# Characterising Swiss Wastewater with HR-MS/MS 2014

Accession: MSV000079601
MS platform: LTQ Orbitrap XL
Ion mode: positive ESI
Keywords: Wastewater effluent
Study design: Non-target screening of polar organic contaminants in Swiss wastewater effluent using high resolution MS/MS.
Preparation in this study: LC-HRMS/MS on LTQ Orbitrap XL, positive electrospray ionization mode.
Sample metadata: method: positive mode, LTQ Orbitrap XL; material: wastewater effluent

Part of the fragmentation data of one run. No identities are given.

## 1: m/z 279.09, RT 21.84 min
mz,intensity
204.8007,100
148.8657,89
200.9444,83
247.0160,47
261.2540,9
222.9561,7
233.0579,5
204.0259,4
218.9568,3
166.7926,3
210.9975,2

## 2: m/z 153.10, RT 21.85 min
mz,intensity
120.8851,100
134.9097,19
138.9776,10
83.9169,7
110.9976,5
104.9831,4
108.9131,3
80.9998,3

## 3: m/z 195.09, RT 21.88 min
mz,intensity
162.7955,100
176.9765,28
137.9967,12
89.0023,9
133.0618,8
148.9813,7
96.9443,6
135.0852,4
166.9729,4
120.8974,3
152.9630,2
165.8434,2

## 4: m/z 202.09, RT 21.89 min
mz,intensity
145.9117,100
169.8569,44
183.9625,23
184.8335,14
173.8685,13
141.9918,7
127.9978,6
139.0070,6
141.1723,4
131.8813,4
129.1119,3
143.9604,3
133.9880,2
96.0444,2

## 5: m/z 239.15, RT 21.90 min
mz,intensity
181.9306,100
221.0909,71
207.0530,67
209.0129,59
195.0636,54
171.0781,36
91.0002,27
133.0445,26
77.9392,15
203.1098,12
165.9703,11
192.9217,10
223.1177,9
150.9308,9
177.2117,9
211.0070,8
155.0399,7
71.9554,6
183.0321,6
153.0361,6
148.9497,5
168.9493,4
145.0440,4
197.1134,4
83.1181,4
188.9773,4
175.1178,3
165.1321,3

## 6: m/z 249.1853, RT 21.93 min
mz,intensity
231.0160,100
216.8517,21
189.0655,14
202.9363,11
213.1449,7
205.0840,6
174.9815,6
191.0779,5
207.1220,5
132.9785,4
193.0168,4
173.1042,3
149.0054,3
161.1051,3
165.1321,3
162.9861,2

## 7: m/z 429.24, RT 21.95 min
mz,intensity
340.9180,100
383.1037,60
368.9406,26
318.7648,23
309.1163,22
413.2440,18
398.8618,15
371.1880,12
337.3217,11
329.1946,8
360.9890,7
417.0388,7
395.2857,7
326.7515,6
196.7936,5
411.0722,5
396.9390,5
235.1240,5
165.1103,3

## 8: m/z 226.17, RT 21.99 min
mz,intensity
169.9636,100
183.9042,96
207.9197,54
197.9811,22
141.8525,18
166.0880,16
193.8708,14
209.1282,10
210.0318,8
148.1282,6
143.8678,5
179.8660,5
177.1946,4
210.9569,4
190.1144,3
153.1968,3
84.1150,3
182.0141,3

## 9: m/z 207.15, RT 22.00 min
mz,intensity
150.9257,100
174.8046,47
133.0151,42
144.8931,38
88.9047,36
188.9232,35
165.0436,20
71.8790,17
161.9179,9
101.0132,7
90.9315,6
171.0663,5
123.0965,5
131.1008,5
109.0227,4
192.2316,4
128.9936,4
119.1464,4
138.9707,3
136.8631,3
146.8462,3
179.1348,3
124.9933,3
161.0673,3

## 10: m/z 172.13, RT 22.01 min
mz,intensity
154.9630,100
154.0438,52
88.9943,29
128.0143,22
89.8715,18
126.0978,15
140.8879,10
142.9677,5
143.9519,5
129.9521,4
157.9583,4
112.0437,2

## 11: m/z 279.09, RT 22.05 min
mz,intensity
204.8061,100
200.8928,69
148.8423,49
246.9822,31
233.0088,10
261.1830,8
222.7805,6
235.0747,2
210.7811,2

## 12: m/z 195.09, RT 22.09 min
mz,intensity
137.9052,100
176.9664,86
133.0407,39
167.0665,25
150.8775,17
130.8636,13
145.9698,12
80.8998,10
152.8394,9
162.0163,9
96.8960,8
136.0968,8
137.1170,8
108.9336,7
120.8974,6
134.8977,5
119.0342,3
106.9517,3
109.9607,3
180.0440,3
105.0000,3
145.0000,2

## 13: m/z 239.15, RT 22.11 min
mz,intensity
182.0861,100
220.9619,57
206.9549,48
195.0524,39
208.9853,21
170.9871,20
90.9161,18
132.8902,14
203.0789,14
127.0947,14
210.8060,13
89.0229,10
178.9300,9
196.1042,7
140.1347,6
153.8467,5
223.0643,4
119.1304,4
166.9601,4
192.8826,4
197.0012,4
175.1724,4
182.8774,3
224.7792,3
115.0270,3
191.8692,2
143.9542,2
176.9530,2

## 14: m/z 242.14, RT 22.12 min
mz,intensity
199.9428,100
185.9290,69
224.0879,57
209.9631,33
158.0176,27
224.9961,19
196.9574,12
185.1652,8
192.9811,7
177.1253,7
163.1596,6
116.0007,6
197.9841,5
154.8727,4
135.8607,4
214.1322,3
182.0502,3
207.0395,3
118.8651,3
209.1169,3
211.8677,2

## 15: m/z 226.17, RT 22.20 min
mz,intensity
169.9248,100
184.0809,46
207.9060,20
141.8537,12
208.9445,11
194.0885,10
158.0266,7
179.9990,5
196.1932,5
217.0927,5
134.0288,3
147.9616,3
182.8874,2
198.2080,2

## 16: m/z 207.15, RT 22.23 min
mz,intensity
150.8757,100
132.9036,52
144.9984,44
88.9063,30
188.9169,26
71.9130,13
164.9705,11
179.0942,11
130.9693,6
146.9820,6
128.9959,5
190.9305,4
98.8663,4
100.9633,4
122.9905,4
189.9909,4
162.1132,3
97.0875,3
119.9524,2

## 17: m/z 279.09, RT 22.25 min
mz,intensity
204.7668,100
148.8134,60
200.8524,45
246.9684,32
260.9560,8
232.8721,4
218.9752,4
221.0372,2
234.9726,2

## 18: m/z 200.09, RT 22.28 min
mz,intensity
171.8860,100
181.9365,60
167.9654,57
155.0279,50
182.8946,32
126.0817,15
130.0129,11
165.1398,10
108.0672,8
93.0906,7
127.0427,6
90.9993,6
131.0369,4
169.8709,3
87.9589,3
151.1219,2
154.0833,2

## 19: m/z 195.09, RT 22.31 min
mz,intensity
162.9143,100
177.0207,31
137.9654,27
88.9732,16
132.9904,11
164.9036,8
149.0763,5
97.0059,4
150.8545,4
126.9933,3
180.8368,3
177.9783,3
121.0796,2
135.9525,2

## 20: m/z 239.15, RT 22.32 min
mz,intensity
181.9838,100
206.9604,68
221.0737,53
208.9533,49
195.0329,36
139.1623,14
77.9833,13
183.1718,12
197.1540,11
133.0489,9
179.0146,9
90.9857,7
192.9911,7
171.0388,6
165.1464,5
163.0398,5
119.0035,5
210.9530,4
202.9595,4
197.9669,3
136.8744,3
177.0280,3
224.9597,3
106.9578,3
107.8747,3
122.9565,3
222.9211,2
164.1256,2

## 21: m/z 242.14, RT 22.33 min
mz,intensity
185.8925,100
200.0260,76
223.9590,32
224.8648,25
209.8163,17
157.9993,13
220.0984,10
211.8656,10
184.9548,7
213.8640,7
168.0963,7
197.1122,3
157.1139,3
156.2060,3
198.1125,3
159.0493,3
171.9545,2

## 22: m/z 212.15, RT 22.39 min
mz,intensity
170.0080,100
194.1560,32
162.9954,19
195.0315,14
166.1548,12
179.9765,10
125.9857,9
85.9114,6
184.0563,6
118.9297,6
181.8314,6
156.1254,6
138.9863,6
134.9214,6
97.1032,5
142.1068,3
94.8745,3
108.0533,3
97.8885,3
113.9516,3
137.0508,2
177.0706,2
83.0377,2

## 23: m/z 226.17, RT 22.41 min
mz,intensity
169.9756,100
184.0663,77
208.0354,23
193.9919,15
208.9972,5
153.8949,5
141.8724,5
180.0061,4
165.8750,3
147.9536,3
196.9724,3
211.2480,3
178.8728,2
124.1119,2

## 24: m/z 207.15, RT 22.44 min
mz,intensity
150.9714,100
132.9485,59
174.8289,54
188.9808,37
145.0531,35
164.9666,14
160.9259,11
146.9932,11
178.9613,10
129.0454,6
117.0419,5
123.0169,5
149.0239,4
173.9184,4
189.9330,3
118.9453,2

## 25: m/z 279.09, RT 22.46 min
mz,intensity
204.7890,100
200.8798,67
148.8131,66
247.0257,30
260.9673,9
233.1962,5
223.0136,5
218.8823,3
167.0591,3

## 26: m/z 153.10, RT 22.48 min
mz,intensity
120.8896,100
124.9157,11
134.9439,10
83.8962,6
109.1139,4
138.9264,3
111.0637,3

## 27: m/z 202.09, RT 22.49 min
mz,intensity
145.9389,100
169.8360,72
173.7846,37
184.0430,21
184.9471,19
123.9312,10
159.9344,8
166.9274,7
128.1163,6
94.9625,5
153.0308,5
101.9994,5
106.8779,4
156.9660,4
165.9446,4
118.9167,3
142.9625,3
131.9167,2

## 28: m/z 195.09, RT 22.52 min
mz,intensity
176.9351,100
137.9624,42
149.0050,33
153.0781,27
132.9177,18
162.0946,8
96.9791,8
135.0828,7
180.8402,3
98.9463,3
180.0424,3
166.9524,3
165.0402,3
150.8843,2
135.9167,2

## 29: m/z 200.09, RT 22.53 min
mz,intensity
171.9615,100
182.0835,42
167.9129,30
125.9854,18
154.9025,18
183.0583,11
126.9888,11
110.8623,4
167.1186,4
87.0400,4

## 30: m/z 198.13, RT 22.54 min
mz,intensity
179.8176,100
181.0574,19
124.8842,17
156.0817,10
114.0777,9
128.0744,9
116.0453,7
138.8914,6
165.8737,6
126.0725,6
120.9508,4
168.8722,4
123.9688,3
152.1220,3
88.0000,2
